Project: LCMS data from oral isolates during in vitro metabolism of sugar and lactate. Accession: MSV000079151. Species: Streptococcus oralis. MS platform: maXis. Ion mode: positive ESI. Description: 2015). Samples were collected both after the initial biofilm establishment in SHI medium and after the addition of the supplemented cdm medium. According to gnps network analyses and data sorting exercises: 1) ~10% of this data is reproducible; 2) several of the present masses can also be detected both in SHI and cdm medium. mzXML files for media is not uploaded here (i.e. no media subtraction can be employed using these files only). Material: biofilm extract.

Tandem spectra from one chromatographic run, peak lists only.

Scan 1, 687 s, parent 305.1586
[101.9494, 13]
[159.1171, 14]
[201.9432, 17]
[214.1679, 16]
[221.0315, 13]
[243.1522, 13]
[285.1721, 16]
[287.2360, 13]
[303.1342, 13]
[305.1578, 100]

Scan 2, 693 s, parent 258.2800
[147.0803, 84]
[154.9478, 32]
[162.0983, 54]
[199.9092, 55]
[204.9208, 56]
[209.1244, 100]
[213.1497, 46]
[230.0724, 77]
[255.0437, 44]

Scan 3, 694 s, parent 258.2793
[145.0694, 50]
[145.1006, 41]
[156.8882, 35]
[161.0914, 26]
[168.0816, 33]
[171.9742, 45]
[215.1388, 62]
[233.9312, 32]
[256.2715, 46]
[258.2782, 100]

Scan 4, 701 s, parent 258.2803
[155.1803, 25]
[171.1218, 27]
[178.1647, 22]
[184.8840, 22]
[197.9276, 25]
[214.0980, 22]
[230.0965, 22]
[234.9277, 24]
[256.0549, 23]
[258.2791, 100]

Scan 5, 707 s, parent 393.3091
[226.2165, 18]
[264.2667, 17]
[282.2837, 16]
[324.2342, 11]
[337.2122, 11]
[342.2671, 17]
[355.2787, 12]
[360.9996, 11]
[391.0858, 13]
[393.3082, 100]

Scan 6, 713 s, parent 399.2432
[207.1031, 9]
[227.1266, 9]
[337.2734, 9]
[338.2780, 10]
[339.2211, 22]
[355.2262, 12]
[357.2296, 12]
[360.2777, 10]
[381.2294, 18]
[399.2401, 100]

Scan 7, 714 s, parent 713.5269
[321.2097, 3]
[339.2202, 5]
[357.2317, 4]
[381.2287, 22]
[382.2304, 3]
[399.2405, 100]
[400.2442, 20]
[401.2450, 6]
[417.2517, 23]
[418.2548, 6]

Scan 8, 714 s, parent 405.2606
[125.0032, 6]
[172.1149, 11]
[173.1182, 7]
[184.0718, 21]
[265.2493, 8]
[309.1863, 6]
[337.2695, 100]
[338.2714, 20]
[385.2812, 8]
[403.2284, 6]

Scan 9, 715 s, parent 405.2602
[91.0543, 8]
[117.0601, 10]
[167.0049, 8]
[184.0698, 9]
[264.2658, 11]
[337.2694, 100]
[338.2739, 28]
[349.2910, 8]
[398.3438, 9]
[398.8445, 8]

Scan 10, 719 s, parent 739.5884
[350.3019, 17]
[354.2643, 19]
[366.2673, 100]
[367.2682, 32]
[384.2740, 28]
[385.2853, 26]
[409.2670, 18]
[412.2769, 58]
[413.2698, 29]
[739.5844, 58]

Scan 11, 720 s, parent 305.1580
[105.0798, 9]
[163.1135, 9]
[173.1403, 9]
[232.1753, 8]
[253.8846, 9]
[261.2176, 11]
[289.2499, 9]
[303.1863, 10]
[303.2383, 12]
[305.1573, 100]

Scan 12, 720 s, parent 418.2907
[161.1344, 9]
[260.2310, 11]
[349.1945, 14]
[350.3010, 100]
[351.3053, 46]
[352.3022, 10]
[353.1252, 9]
[377.0869, 16]
[383.2450, 9]
[391.3008, 12]

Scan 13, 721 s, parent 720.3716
[116.0527, 13]
[172.1150, 67]
[173.1165, 9]
[174.1101, 5]
[204.0861, 11]
[350.3021, 27]
[351.3047, 10]
[393.0546, 100]
[394.0580, 15]
[395.0507, 21]

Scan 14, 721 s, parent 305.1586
[132.0915, 11]
[133.0999, 25]
[143.8616, 8]
[165.1635, 8]
[168.8852, 6]
[209.1936, 7]
[249.1817, 9]
[252.9754, 8]
[303.2333, 10]
[305.1559, 100]

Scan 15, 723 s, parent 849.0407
[172.1157, 91]
[173.1188, 28]
[393.0453, 19]
[476.9664, 68]
[477.3346, 22]
[478.9670, 100]
[479.3417, 18]
[479.9742, 41]
[480.5519, 23]
[480.9680, 20]

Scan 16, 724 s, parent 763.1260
[116.0527, 16]
[172.1156, 63]
[173.1174, 4]
[188.9659, 5]
[204.0857, 10]
[393.0553, 100]
[394.0572, 24]
[395.0507, 18]
[397.0418, 4]
[435.1601, 3]

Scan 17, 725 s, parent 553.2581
[134.1051, 7]
[210.9907, 7]
[236.9086, 6]
[298.6775, 8]
[346.0848, 8]
[419.1763, 23]
[452.0138, 9]
[551.3637, 11]
[551.5320, 6]
[553.2547, 100]

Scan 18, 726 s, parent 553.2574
[117.0709, 6]
[119.0864, 5]
[173.0721, 6]
[243.0622, 5]
[260.9345, 6]
[331.1693, 5]
[354.1768, 5]
[369.3550, 5]
[419.1792, 16]
[553.2545, 100]

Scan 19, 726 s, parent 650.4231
[129.9887, 12]
[151.1264, 15]
[268.8670, 13]
[327.2299, 12]
[350.3000, 13]
[352.9718, 14]
[420.1674, 13]
[637.8735, 12]
[647.4897, 13]
[650.4150, 100]

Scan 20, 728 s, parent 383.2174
[116.0523, 22]
[172.1146, 58]
[173.1168, 10]
[174.1118, 10]
[300.9829, 7]
[301.2246, 7]
[327.2299, 7]
[331.0064, 5]
[372.1256, 5]
[383.2156, 100]

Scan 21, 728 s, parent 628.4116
[214.0719, 71]
[283.2631, 72]
[338.2780, 79]
[350.2997, 67]
[418.4599, 76]
[420.8898, 76]
[480.4408, 79]
[581.1686, 82]
[603.9172, 100]
[613.2700, 78]

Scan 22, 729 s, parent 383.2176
[105.0736, 13]
[116.0539, 47]
[172.1153, 100]
[173.1207, 18]
[196.1147, 12]
[286.1342, 11]
[351.0265, 13]
[359.2210, 12]
[373.7591, 13]
[383.2127, 93]

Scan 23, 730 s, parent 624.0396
[331.9520, 3]
[335.2521, 3]
[393.9688, 4]
[413.9771, 4]
[415.9716, 3]
[475.9968, 5]
[477.9818, 4]
[540.0057, 12]
[558.0175, 5]
[622.0289, 100]

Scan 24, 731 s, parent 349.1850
[140.0535, 12]
[149.8936, 8]
[185.0465, 11]
[189.0775, 11]
[219.2069, 11]
[309.2177, 25]
[311.2330, 11]
[328.7510, 10]
[347.1669, 12]
[349.1846, 100]

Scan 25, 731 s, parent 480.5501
[109.1019, 14]
[172.1211, 16]
[285.0345, 13]
[373.1323, 13]
[439.1335, 42]
[440.1328, 18]
[441.1308, 36]
[459.2357, 16]
[478.3309, 18]
[480.5499, 100]

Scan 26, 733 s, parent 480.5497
[165.0689, 14]
[172.1247, 20]
[216.9791, 13]
[326.8738, 15]
[331.2058, 13]
[393.1262, 15]
[439.1316, 35]
[440.1369, 16]
[441.1305, 70]
[480.5481, 100]

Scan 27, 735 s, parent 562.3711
[253.1685, 6]
[256.2601, 7]
[257.2667, 10]
[258.2732, 6]
[439.2384, 6]
[456.7780, 7]
[559.4312, 17]
[560.4318, 20]
[560.5209, 7]
[562.3670, 100]

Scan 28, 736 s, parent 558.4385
[137.0084, 7]
[162.9025, 6]
[189.0502, 7]
[239.1377, 6]
[256.2624, 100]
[257.2650, 13]
[473.2485, 7]
[537.6180, 6]
[548.8898, 7]
[558.4349, 83]

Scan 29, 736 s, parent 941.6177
[175.1441, 13]
[242.9288, 13]
[300.9070, 17]
[347.7975, 13]
[434.8572, 13]
[495.8343, 13]
[659.3603, 26]
[685.3605, 19]
[686.3889, 14]
[941.6129, 100]

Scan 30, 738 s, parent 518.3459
[123.0829, 8]
[177.1144, 17]
[458.3359, 8]
[461.3232, 8]
[477.3294, 13]
[479.3551, 8]
[515.4055, 12]
[515.8625, 9]
[516.4406, 9]
[518.3403, 100]

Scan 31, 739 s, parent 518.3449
[133.0998, 5]
[153.9037, 6]
[175.9694, 5]
[195.0625, 5]
[366.9760, 5]
[479.3576, 8]
[515.3940, 11]
[516.3452, 6]
[516.4081, 5]
[518.3420, 100]

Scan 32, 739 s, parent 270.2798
[105.0675, 8]
[109.0997, 6]
[115.0597, 8]
[119.0837, 6]
[135.1164, 6]
[149.1415, 6]
[175.1440, 6]
[189.0502, 7]
[248.1616, 8]
[270.2787, 100]

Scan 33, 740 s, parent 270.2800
[119.0868, 14]
[135.0007, 10]
[143.0844, 11]
[163.1439, 11]
[185.0464, 10]
[196.1341, 13]
[229.2159, 10]
[261.1531, 11]
[268.3092, 13]
[270.2774, 100]

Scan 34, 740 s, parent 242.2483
[139.1152, 8]
[161.1293, 6]
[185.1086, 7]
[204.1381, 7]
[221.1557, 8]
[240.1923, 23]
[242.2475, 100]

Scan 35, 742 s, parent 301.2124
[109.1039, 9]
[240.2376, 9]
[251.1363, 10]
[258.2495, 33]
[259.2463, 9]
[281.2436, 12]
[282.2825, 8]
[299.2211, 10]
[301.2113, 100]

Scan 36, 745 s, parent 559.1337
[127.0064, 15]
[134.9986, 12]
[173.0819, 26]
[236.9210, 11]
[256.2624, 44]
[257.2732, 13]
[267.2608, 11]
[347.8534, 11]
[557.5170, 12]
[559.1285, 100]

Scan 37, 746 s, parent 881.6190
[158.9591, 17]
[184.0704, 12]
[200.9631, 15]
[252.9342, 13]
[411.2852, 13]
[439.1174, 13]
[484.2129, 14]
[494.5617, 17]
[879.6618, 17]
[881.6197, 100]

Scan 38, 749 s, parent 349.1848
[121.0995, 24]
[135.0054, 13]
[238.8978, 12]
[262.2415, 14]
[284.1012, 14]
[306.2766, 23]
[309.2167, 12]
[339.2218, 14]
[347.3051, 12]
[349.1822, 100]

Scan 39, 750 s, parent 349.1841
[145.1008, 10]
[193.1993, 12]
[246.9625, 8]
[264.2759, 10]
[278.2912, 9]
[306.2864, 8]
[311.2331, 14]
[312.2492, 8]
[325.9713, 8]
[349.1831, 100]

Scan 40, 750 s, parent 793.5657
[116.0525, 15]
[184.0732, 12]
[250.1784, 15]
[287.0946, 13]
[389.0056, 12]
[524.3105, 15]
[526.4408, 15]
[590.8811, 13]
[725.8355, 13]
[793.5595, 100]

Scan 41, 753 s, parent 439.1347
[116.0538, 39]
[154.0249, 21]
[172.1148, 86]
[214.1361, 20]
[267.2120, 20]
[310.3072, 57]
[399.1951, 100]
[436.3861, 25]
[437.2443, 23]
[439.1375, 35]

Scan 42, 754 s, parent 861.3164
[116.0525, 19]
[172.1144, 100]
[173.1193, 20]
[399.1898, 10]
[480.5515, 35]
[481.5540, 20]
[485.1049, 15]
[859.3083, 22]
[859.5197, 10]
[861.3083, 30]

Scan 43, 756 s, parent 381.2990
[93.0709, 6]
[109.1032, 5]
[110.9116, 4]
[155.0838, 5]
[167.9889, 4]
[172.1205, 7]
[187.0172, 4]
[226.1800, 6]
[378.7932, 5]
[381.2956, 100]

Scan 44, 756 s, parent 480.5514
[116.0532, 17]
[172.1147, 15]
[285.0323, 10]
[287.0316, 7]
[439.1322, 100]
[440.1381, 29]
[441.1300, 46]
[442.1350, 8]
[443.1261, 11]
[480.5514, 98]

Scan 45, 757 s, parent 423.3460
[123.1206, 10]
[130.9959, 9]
[162.9444, 10]
[173.1325, 9]
[247.9519, 10]
[353.1703, 9]
[381.0044, 10]
[413.7227, 9]
[421.2989, 8]
[423.3435, 100]

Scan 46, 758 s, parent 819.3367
[172.1150, 18]
[184.0724, 100]
[185.0760, 22]
[415.1855, 33]
[416.1851, 13]
[440.1303, 17]
[441.1295, 35]
[615.0312, 11]
[815.6945, 14]
[817.6804, 16]

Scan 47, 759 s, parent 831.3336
[116.0511, 17]
[172.1152, 27]
[173.1186, 12]
[184.0738, 48]
[415.1895, 28]
[439.1338, 100]
[440.1351, 21]
[441.1316, 37]
[442.1325, 16]
[652.6004, 15]

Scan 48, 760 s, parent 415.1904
[116.0527, 8]
[117.0491, 2]
[172.1160, 15]
[173.1143, 2]
[206.0830, 2]
[243.0718, 3]
[244.0844, 2]
[301.1513, 3]
[413.2887, 3]
[415.1881, 100]

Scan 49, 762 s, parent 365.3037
[134.0983, 6]
[145.1008, 8]
[184.8853, 8]
[185.0764, 7]
[210.8897, 6]
[254.0719, 6]
[275.8002, 8]
[321.1244, 9]
[322.1166, 7]
[365.2995, 100]

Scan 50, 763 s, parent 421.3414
[137.1296, 6]
[140.1514, 6]
[226.9504, 8]
[282.8983, 7]
[299.9980, 7]
[318.0085, 21]
[382.0706, 10]
[383.0806, 9]
[400.0850, 14]
[421.3389, 100]

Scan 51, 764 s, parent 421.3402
[172.1183, 14]
[184.0732, 22]
[184.8901, 15]
[255.2501, 14]
[256.1762, 16]
[288.9218, 12]
[318.0036, 30]
[377.2571, 14]
[382.0738, 13]
[421.3430, 100]

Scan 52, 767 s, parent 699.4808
[218.9212, 27]
[226.2250, 28]
[257.2591, 31]
[280.2735, 30]
[419.3116, 28]
[487.8329, 28]
[498.8928, 30]
[561.5241, 54]
[662.3519, 32]
[699.4734, 100]

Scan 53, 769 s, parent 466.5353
[128.1439, 15]
[184.8896, 12]
[201.1947, 13]
[260.1137, 18]
[295.2038, 13]
[298.2652, 12]
[428.3252, 13]
[464.4177, 24]
[464.7785, 17]
[466.5340, 100]

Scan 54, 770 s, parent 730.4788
[184.0737, 42]
[217.0963, 12]
[364.8900, 11]
[378.3324, 100]
[379.3309, 17]
[480.5370, 10]
[589.5632, 13]
[590.5537, 12]
[697.4070, 11]
[730.4763, 55]

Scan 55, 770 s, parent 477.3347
[150.1251, 29]
[172.1179, 25]
[246.1968, 28]
[270.9727, 33]
[314.1933, 30]
[439.1309, 27]
[474.4279, 30]
[475.0991, 27]
[475.3198, 76]
[477.3359, 100]

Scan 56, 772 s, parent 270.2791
[115.9860, 10]
[135.0024, 21]
[145.0983, 11]
[153.0876, 9]
[164.9947, 10]
[171.1141, 9]
[177.1700, 9]
[215.1798, 9]
[216.7709, 9]
[270.2786, 100]

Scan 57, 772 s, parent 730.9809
[158.9631, 3]
[184.0714, 9]
[227.1567, 3]
[339.2914, 4]
[378.3334, 100]
[379.3354, 25]
[395.0025, 3]
[592.5707, 4]
[728.5272, 4]
[730.9814, 8]

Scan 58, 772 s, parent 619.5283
[287.9466, 19]
[309.9462, 27]
[331.9533, 28]
[393.9698, 22]
[416.9515, 17]
[475.9897, 58]
[477.9847, 29]
[540.0071, 100]
[558.0206, 38]
[619.5271, 74]

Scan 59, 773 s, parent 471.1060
[116.0536, 24]
[131.9955, 10]
[172.1161, 24]
[173.1141, 9]
[200.9473, 26]
[433.2859, 10]
[453.3520, 10]
[468.4497, 23]
[469.5025, 8]
[471.1032, 100]

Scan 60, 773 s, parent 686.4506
[135.1142, 7]
[194.9988, 8]
[223.2117, 8]
[226.9532, 9]
[280.8967, 7]
[378.3250, 7]
[490.2092, 8]
[619.5126, 8]
[622.0298, 8]
[686.4532, 100]
